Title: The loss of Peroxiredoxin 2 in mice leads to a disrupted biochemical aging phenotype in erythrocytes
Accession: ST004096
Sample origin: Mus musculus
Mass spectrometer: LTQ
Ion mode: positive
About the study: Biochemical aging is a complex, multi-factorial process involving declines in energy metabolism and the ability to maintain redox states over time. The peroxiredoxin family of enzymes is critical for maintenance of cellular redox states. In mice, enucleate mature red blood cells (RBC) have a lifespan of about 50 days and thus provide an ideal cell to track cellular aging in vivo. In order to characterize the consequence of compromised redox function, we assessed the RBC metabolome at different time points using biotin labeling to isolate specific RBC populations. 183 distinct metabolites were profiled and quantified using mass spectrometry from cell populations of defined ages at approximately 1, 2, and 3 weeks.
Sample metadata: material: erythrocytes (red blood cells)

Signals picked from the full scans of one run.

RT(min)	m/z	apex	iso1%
5.46	683.6	8.0e4	33
5.46	553.5	7.7e4	-
5.47	458.2	9.0e5	33
5.47	414.1	8.2e5	25
5.47	546.3	6.3e5	34
5.47	590.3	4.5e5	40
5.47	507.4	4.0e5	34
5.47	528.1	3.0e5	47
5.47	551.4	2.2e5	52
5.47	318.1	1.8e5	34
5.47	814.5	1.3e5	70
5.47	382.2	1.1e5	-
5.47	419.2	7.2e5	-
5.47	463.4	5.7e5	36
5.47	365.8	3.2e5	-
5.47	370.1	2.6e5	35
5.47	828.6	1.3e5	67
5.47	375.3	1.2e5	-
5.48	307.0	1.1e6	19
5.48	520.3	6.9e5	30
5.48	329.2	3.6e5	-
5.48	542.3	1.8e5	39
5.48	475.4	1.1e5	44
5.49	470.2	5.1e5	36
5.49	813.5	1.9e5	-
5.49	469.6	8.1e4	-
5.50	500.2	7.8e4	-
5.50	302.1	1.2e5	-
5.50	320.1	9.3e4	-
5.50	303.2	7.9e4	-
5.50	798.5	7.6e4	-
5.51	420.2	2.3e5	22
5.51	518.3	1.6e5	-
5.51	472.2	1.1e5	-
5.52	428.1	5.6e5	28
5.52	802.5	5.6e5	42
5.52	454.1	2.2e5	33
5.52	425.4	1.2e5	-
5.52	361.4	1.1e5	-
5.52	367.1	9.5e4	-
5.52	362.1	3.5e5	32
5.52	433.3	1.6e5	-
5.52	850.5	1.2e5	66
5.53	345.1	1.0e5	-
5.54	530.1	8.4e5	30
5.54	480.1	4.4e5	27
5.54	824.5	4.0e5	66
5.54	552.3	1.8e5	-
5.54	356.2	1.7e5	32
5.54	332.1	1.5e5	34
5.54	544.3	1.4e5	-
5.54	835.5	1.4e5	-
5.54	801.7	1.3e5	-
5.54	872.5	1.0e5	67
5.55	464.1	4.0e5	-
5.55	469.4	1.2e5	-
5.55	823.6	1.2e5	-
5.55	496.3	4.4e6	29
5.55	518.3	1.4e6	29
5.55	991.4	2.5e5	-
5.56	340.2	1.4e5	-
5.56	454.1	2.2e5	-
5.56	336.1	1.2e5	-
5.56	292.2	9.3e4	-
5.56	625.5	8.4e4	-
5.56	380.2	7.8e4	-
5.56	339.4	7.5e4	-
5.57	442.1	2.0e6	30
5.57	447.3	3.8e5	23
5.57	346.1	1.4e5	22
5.57	465.1	1.2e5	-
5.57	324.3	1.0e5	-
5.57	484.0	9.9e4	-
5.57	366.0	8.7e4	-
5.58	522.4	5.2e5	30
5.58	826.5	4.0e5	51
5.58	848.4	1.6e5	63
5.58	544.3	1.4e5	35
5.58	480.2	3.2e5	27
5.58	811.0	2.9e5	58
5.58	801.5	2.1e5	-
5.58	805.5	1.8e5	-
5.58	806.5	1.7e5	59
5.58	270.3	1.4e5	-
5.58	502.3	1.1e5	50
5.58	450.0	9.9e4	30
5.59	626.0	9.8e4	-
5.60	694.4	1.2e5	36
5.60	477.9	7.9e4	42
5.60	394.5	1.8e5	-
5.60	411.3	1.5e5	-
5.60	650.4	1.4e5	67
5.60	805.2	1.1e5	-
5.60	413.3	8.7e4	-
5.60	808.8	7.9e4	-
5.61	429.4	2.9e5	34
5.61	446.5	1.0e5	-
5.62	724.1	8.0e4	-
5.62	723.2	7.6e4	-
5.62	853.5	7.5e4	-
5.62	723.6	1.1e5	-
5.63	497.9	4.5e5	33
5.63	898.6	3.7e5	30
5.63	896.6	2.2e5	-
5.63	893.1	9.6e4	-
5.64	456.1	1.2e7	25
5.64	461.4	2.4e6	29
5.64	898.1	7.3e5	36
5.64	439.2	5.6e5	41
5.64	892.5	1.2e5	79
5.64	895.6	9.2e4	-
5.64	510.4	8.3e4	44
5.64	438.6	1.4e5	-
5.65	852.4	9.2e4	-
5.66	482.4	1.7e5	-
5.66	752.6	1.5e5	22
5.66	652.0	1.0e5	45
5.66	330.1	3.3e5	23
5.66	835.6	8.0e4	-
5.68	524.3	2.9e5	29
5.68	828.4	1.8e5	61
5.68	546.3	1.1e5	-
5.69	781.5	1.5e5	56
5.69	508.4	9.5e4	-
5.69	784.5	8.4e4	-
5.70	784.1	1.5e5	20
5.70	805.4	9.7e4	-
5.71	470.1	1.9e6	26
5.71	475.4	4.3e5	29
5.71	453.3	8.9e4	-
5.72	848.5	1.5e5	64
5.72	826.4	3.0e5	-
5.73	384.2	9.4e4	-
5.74	524.4	5.1e6	28
5.74	546.3	1.1e6	35
5.74	811.6	1.0e5	-
5.74	504.4	8.6e4	28
5.74	548.1	4.2e5	21
5.74	482.2	2.5e5	-
5.75	394.4	1.4e5	-
5.76	810.7	2.8e5	-
5.76	812.0	7.6e4	-
5.76	408.1	9.3e4	-
5.77	829.4	9.9e4	-
5.77	464.0	8.3e4	28
5.77	440.0	6.3e5	32
5.77	102.2	4.2e5	-
5.77	445.3	1.2e5	26
5.77	839.5	1.1e5	-
5.78	439.4	1.7e5	-
5.79	370.0	2.0e5	-
5.79	343.9	8.3e4	36
5.79	484.1	2.5e6	28
5.79	489.4	5.9e5	33
5.80	526.0	8.8e4	44
5.81	362.0	7.8e4	38
5.82	876.5	1.0e5	-
5.82	173.0	9.4e4	-
5.82	874.5	9.2e4	-
5.82	160.9	1.2e5	-
5.82	453.6	8.0e4	-
5.84	370.1	3.1e5	26
5.85	419.1	2.2e5	29
5.86	805.8	1.7e5	-
5.86	811.0	1.1e5	71
5.86	697.4	2.5e5	54
5.86	417.3	2.1e5	-
5.86	356.2	1.1e5	-
5.86	284.3	1.0e5	29
5.87	848.5	1.4e5	71
5.87	130.2	1.1e5	-
5.87	431.3	1.1e5	37
5.88	675.4	4.1e5	41
5.88	498.2	2.7e5	-
5.89	826.4	1.9e5	-
5.89	408.8	1.2e5	-
5.90	391.0	4.3e6	26
5.90	797.2	3.0e6	-
5.90	803.0	2.3e6	33
5.90	449.9	1.1e6	22
5.90	413.3	8.9e5	29
5.90	798.6	7.7e5	34
5.90	802.1	2.8e5	-
5.90	406.3	2.5e5	-
5.90	795.7	1.7e5	-
5.90	800.2	1.5e5	-
5.90	422.1	1.2e5	-
5.90	436.0	1.0e5	-
5.90	830.8	1.0e5	56
5.90	797.7	1.7e6	21
5.90	407.4	8.4e5	-
5.90	796.3	5.5e5	-
5.90	449.3	1.9e5	-
5.90	405.4	1.3e5	-
5.90	491.6	1.3e5	-
5.90	499.2	1.0e5	-
5.90	824.8	8.9e4	-
5.90	825.7	8.8e4	-
5.90	503.4	8.2e4	40
5.91	782.8	1.3e5	40
5.91	777.1	1.0e5	-
5.92	388.0	3.1e5	-
5.92	387.4	1.3e5	-
5.92	180.9	1.1e5	-
5.93	808.0	1.3e5	-
5.94	805.7	1.9e5	-
5.94	804.5	1.1e5	-
5.96	723.4	3.9e5	47
5.96	101.2	8.5e4	-
5.97	338.4	1.4e5	-
5.98	417.3	1.2e6	-
5.98	701.4	1.1e6	43
5.98	827.6	1.8e5	-
5.98	731.6	1.3e5	40
5.98	824.6	1.0e5	-
5.99	754.5	1.4e5	34
5.99	407.8	1.1e5	-
5.99	803.2	8.1e5	-
5.99	412.7	7.9e5	18
5.99	802.7	6.8e5	-
5.99	808.8	6.6e5	-
5.99	409.7	6.1e5	-
5.99	820.6	1.5e5	-
6.00	805.2	4.8e7	-
6.00	806.7	1.5e7	-
6.00	453.9	1.2e6	29
6.00	410.4	6.1e5	-
6.01	810.2	3.3e6	-
6.01	801.6	2.3e5	-
6.01	621.4	1.8e5	-
6.01	874.2	1.0e5	-
6.01	395.1	3.5e7	26
6.01	811.0	1.1e7	48
6.01	411.2	4.2e6	-
6.01	623.2	1.9e5	-
6.01	495.3	1.4e5	-
6.01	819.3	8.7e4	-
6.02	815.4	5.0e5	55
6.02	398.1	2.3e5	-
6.02	620.2	1.4e5	-
6.02	496.2	1.3e5	29
6.02	650.4	1.0e5	-
6.03	418.4	3.4e5	-
6.03	826.6	3.1e5	-
6.03	801.1	2.7e5	-
6.03	453.2	2.2e5	-
6.03	408.3	2.0e5	-
6.03	831.8	9.9e4	-
6.03	622.5	7.6e4	-
6.03	411.7	2.4e6	-
6.03	512.1	1.5e5	23
6.04	160.9	1.3e5	-
6.05	828.7	1.3e5	-
6.06	826.1	4.2e5	-
6.06	359.3	3.8e5	22
6.06	426.1	1.6e5	42
6.06	834.8	9.9e4	-
6.06	393.4	8.5e4	-
6.06	780.4	1.2e5	57
6.08	391.0	2.5e5	-
6.08	355.2	2.3e5	-
6.08	445.3	9.3e4	-
6.08	200.2	8.6e4	-
6.09	819.6	2.7e5	-
6.09	825.0	1.5e5	-
6.09	416.5	1.1e5	-
6.10	409.0	1.2e6	-
6.10	819.1	4.4e5	-
6.10	206.7	2.7e5	-
6.10	431.3	1.5e5	33
6.10	824.6	1.3e5	73
6.10	833.3	1.3e5	-
6.10	834.7	1.2e5	55
6.10	730.4	1.1e5	60
6.10	326.7	1.0e5	-
6.10	817.9	9.0e4	-
6.10	329.9	7.8e4	-
6.10	204.7	4.3e5	-
6.10	177.0	3.2e5	-
6.10	425.5	1.3e5	-
6.10	468.0	1.1e5	45
6.10	821.1	1.0e5	-
6.11	172.9	8.3e5	-
6.11	174.9	4.9e5	-
6.11	818.6	1.4e5	-
6.11	176.0	1.4e5	-
6.11	207.9	1.2e5	-
6.11	330.7	8.1e4	-
6.12	503.3	7.5e4	47
6.12	805.5	8.6e5	46
6.12	206.1	1.4e5	-
6.13	411.1	5.1e5	-
6.13	174.2	1.1e5	-
6.14	811.0	1.0e6	53
6.14	808.3	1.8e5	49
6.14	200.9	1.5e5	-
6.14	328.7	1.0e5	-
6.15	204.2	2.4e5	-
6.15	208.7	1.9e5	-
6.15	203.0	8.4e4	-
6.15	484.1	2.6e5	27
6.15	526.2	8.1e4	-
6.16	876.5	1.1e5	81
6.16	862.0	8.1e4	-
6.16	312.4	7.5e4	-
6.17	828.7	2.0e5	-
6.17	307.0	8.4e4	-
6.17	392.1	7.9e4	-
6.17	596.1	7.5e4	50
6.17	829.4	2.0e5	-
6.18	756.4	1.7e5	54
6.18	407.3	8.5e4	-
6.19	689.4	2.3e5	41
6.19	826.7	2.0e5	-
6.19	808.7	1.3e5	-
6.19	862.3	9.6e4	72
6.19	823.8	8.9e4	-
6.19	180.1	2.0e5	-
6.19	302.5	9.5e4	-
6.20	180.7	1.3e6	-
6.20	148.9	5.9e5	-
6.20	194.8	4.2e5	-
6.20	338.3	1.1e5	35
6.20	364.4	8.3e4	-
6.21	833.2	1.2e5	-
6.21	810.4	1.1e5	-
6.21	401.3	8.5e4	-
6.21	663.0	8.3e4	-
6.21	858.4	7.8e4	-
6.21	410.5	1.3e5	-
6.22	807.3	1.8e5	-
6.22	422.3	1.4e5	-
6.22	155.1	7.5e4	-
6.23	423.0	7.6e5	22
6.23	409.6	1.1e5	-
6.23	832.5	8.4e4	-
6.23	467.9	7.8e4	-
6.24	434.9	5.3e5	-
6.24	852.9	4.1e5	-
6.24	780.4	2.8e5	51
6.24	857.5	1.6e5	-
6.24	858.9	1.5e5	75
6.24	856.7	1.5e5	86
6.24	181.9	8.5e4	-
6.25	811.0	5.7e5	-
6.25	807.5	2.1e5	-
6.25	830.5	1.5e5	53
6.25	804.6	1.4e5	-
6.25	441.3	1.2e5	35
6.25	824.3	1.1e5	-
6.25	809.5	1.1e5	-
6.25	477.9	9.9e4	-
6.25	413.3	9.4e4	-
6.25	855.5	9.1e4	-
6.25	803.5	7.7e4	-
6.26	419.0	1.6e6	25
6.26	853.7	4.9e5	-
6.26	102.2	3.9e5	-
6.26	852.2	1.2e5	-
6.26	174.2	1.0e5	-
6.26	186.9	9.1e4	-
6.26	435.6	4.0e5	24
6.26	198.8	3.2e5	-
6.26	204.1	1.3e5	-
6.26	163.0	8.8e4	-
6.27	164.9	5.3e5	18
6.27	811.0	5.3e5	-
6.27	829.5	2.7e5	-
6.27	808.3	1.4e5	-
6.27	827.3	1.3e5	-
6.27	834.6	9.3e4	-
6.27	433.5	8.9e4	-
6.27	179.1	8.2e4	-
6.27	826.3	7.5e4	-
6.27	234.1	7.5e4	-
6.28	196.8	2.3e5	-
6.28	411.8	2.2e5	-
6.28	101.2	1.1e5	-
6.29	394.5	2.9e5	-
6.31	279.0	1.3e5	-
6.34	198.0	1.7e5	-
6.35	185.1	8.4e4	-
6.36	336.8	1.2e5	-
6.36	184.1	7.6e4	-
6.38	164.0	2.8e5	-
6.38	195.1	2.2e5	-
6.39	124.1	7.9e4	-
6.40	195.7	1.5e6	-
6.41	186.1	8.7e4	-
6.41	181.1	2.5e5	-
6.41	135.1	2.2e5	-
6.41	151.1	1.9e5	-
6.44	152.1	9.4e4	-
6.45	209.8	1.9e5	-
6.46	182.0	1.0e5	-
6.73	145.1	1.5e5	-
6.73	148.1	1.5e5	-
6.81	148.1	9.6e4	-
6.87	145.1	2.1e5	18
6.87	148.1	1.9e5	-
